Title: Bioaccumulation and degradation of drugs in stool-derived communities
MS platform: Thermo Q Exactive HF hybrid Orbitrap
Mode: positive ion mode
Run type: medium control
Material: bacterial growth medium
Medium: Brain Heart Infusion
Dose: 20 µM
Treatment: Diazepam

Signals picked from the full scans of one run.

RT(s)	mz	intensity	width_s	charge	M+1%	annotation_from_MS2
20	144.9821	1.9e8	1	1	4
20	214.0896	1.2e8	1	1	10
20	113.9639	2.9e7	2	1	2
20	114.0915	1.9e7	1	1	5
20	103.9558	1.5e7	1	-	-
20	121.9663	1.2e7	1	-	-
20	105.9540	6.8e6	1	-	-
20	139.9633	6.3e6	2	-	-
20	116.1071	5.9e6	1	-	-
20	123.9645	5.1e6	1	-	-
21	287.8888	3.4e7	2	1	7
21	159.9692	2.5e7	2	-	-
21	305.8994	1.4e7	2	1	8
21	163.1329	9.7e6	13	-	-
21	118.0864	8.6e6	2	1	4
21	102.1280	6.9e6	4	1	6	C6H16N+
21	182.9851	1.2e8	7	1	4
21	328.9155	2.2e7	3	1	10
21	180.9898	7.4e6	7	1	5
21	186.9809	6.8e6	6	1	3
21	138.9953	1.0e7	7	-	-
22	589.3970	1.0e7	2	1	38	C33H57N4OS2+
23	385.2455	6.5e7	2	1	20	C19H37N4S2+
23	569.4059	1.1e7	2	1	35
23	87.0445	9.5e6	2	-	-
23	351.2352	6.2e6	2	-	-
24	459.2405	6.9e6	2	1	24
24	285.0787	2.7e9	2	1	17	C16H14ClN2O+
24	71.2688	2.9e7	2	-	-
24	71.2701	2.4e7	2	-	-
24	426.0303	1.1e7	2	1	20
24	71.7681	9.1e6	2	-	-
24	71.7693	7.7e6	2	-	-
24	431.2088	6.3e6	2	1	25
24	287.0571	6.2e6	2	-	-
25	137.1074	1.8e7	2	-	-	C8H13N2+
25	460.2695	9.1e6	1	-	-
25	432.2380	4.6e7	2	1	25
25	123.0918	2.0e7	2	1	8
25	415.2114	1.8e7	2	1	33
25	149.1172	7.3e6	2	-	-
26	109.0763	9.5e7	1	1	6	C6H9N2+
26	110.0203	3.8e7	2	-	-
26	461.2945	2.2e7	1	1	24
26	98.5123	2.1e7	1	-	-
26	352.0954	1.4e7	2	1	19
26	84.0812	8.3e6	2	-	-
26	135.1016	7.1e6	2	1	7
26	154.9902	6.4e6	7	-	-
26	193.1700	5.4e6	1	-	-
26	211.1441	1.0e8	1	1	11
26	197.1285	4.3e7	3	1	9
26	328.9154	2.3e7	2	1	10
26	287.8888	1.3e7	2	-	-
26	102.1280	1.0e7	3	-	-	C6H16N+
26	121.0683	9.2e6	2	-	-
26	345.0533	8.2e6	2	1	20
26	265.0971	6.8e6	2	1	20
26	111.0919	6.3e6	2	-	-
26	60.0449	6.0e6	3	-	-
26	180.1018	5.8e6	2	-	-
26	305.8993	5.6e6	2	-	-
26	167.1179	5.5e6	3	-	-
26	245.1284	6.8e7	3	1	14
27	156.1019	8.8e6	6	1	8	C8H14NO2+
27	144.0478	7.6e6	5	-	-
27	229.1005	2.5e7	2	1	10	C10H17N2O2S+
27	152.0706	9.9e6	6	1	10	C8H10NO2+
27	165.1023	1.4e7	2	1	10	C9H13N2O+
27	153.1023	1.4e7	6	1	8	C8H13N2O+
27	118.0864	7.2e6	4	1	6
27	114.0915	5.1e6	2	-	-
28	142.0863	1.1e7	6	1	10
28	74.0969	7.8e6	6	-	-
28	338.0798	6.7e6	6	-	-
29	96.0447	7.2e6	2	1	5
30	241.1547	1.2e7	4	1	14	C12H21N2O3+
31	96.0447	5.3e6	4	-	-
31	125.0711	5.2e6	10	-	-	C6H9N2O+
31	202.1438	7.7e6	2	1	11	C10H20NO3+
31	93.0372	7.0e7	3	1	3
31	139.0866	3.5e7	5	1	7	C7H11N2O+
31	195.1129	1.4e7	4	1	11	C10H15N2O2+
31	98.5124	6.8e6	3	-	-
31	309.0870	5.4e6	2	1	19
32	79.0217	2.0e7	1	-	-
32	430.2008	1.2e7	3	1	19	C19H32N3O6S+
32	227.1390	9.3e6	4	1	13	C11H19N2O3+
32	181.0972	5.7e6	4	1	10
32	86.0604	2.1e7	2	1	4
33	114.0552	7.6e6	4	1	5	C5H8NO2+
33	100.0760	1.0e8	3	1	6
33	219.9726	4.9e7	2	1	5
33	261.1234	1.1e7	2	1	17	cyclo(tyrosyl-prolyl), C14H16N2O3 [M+H]+
33	118.0865	7.2e6	8	-	-
33	178.9460	1.9e7	2	-	-
33	126.4943	6.2e6	1	-	-
34	252.1231	7.4e6	4	-	-	C13H18NO4+
34	79.0216	5.8e9	2	1	2
34	157.0351	9.7e8	2	-	-	C4H13O2S2+
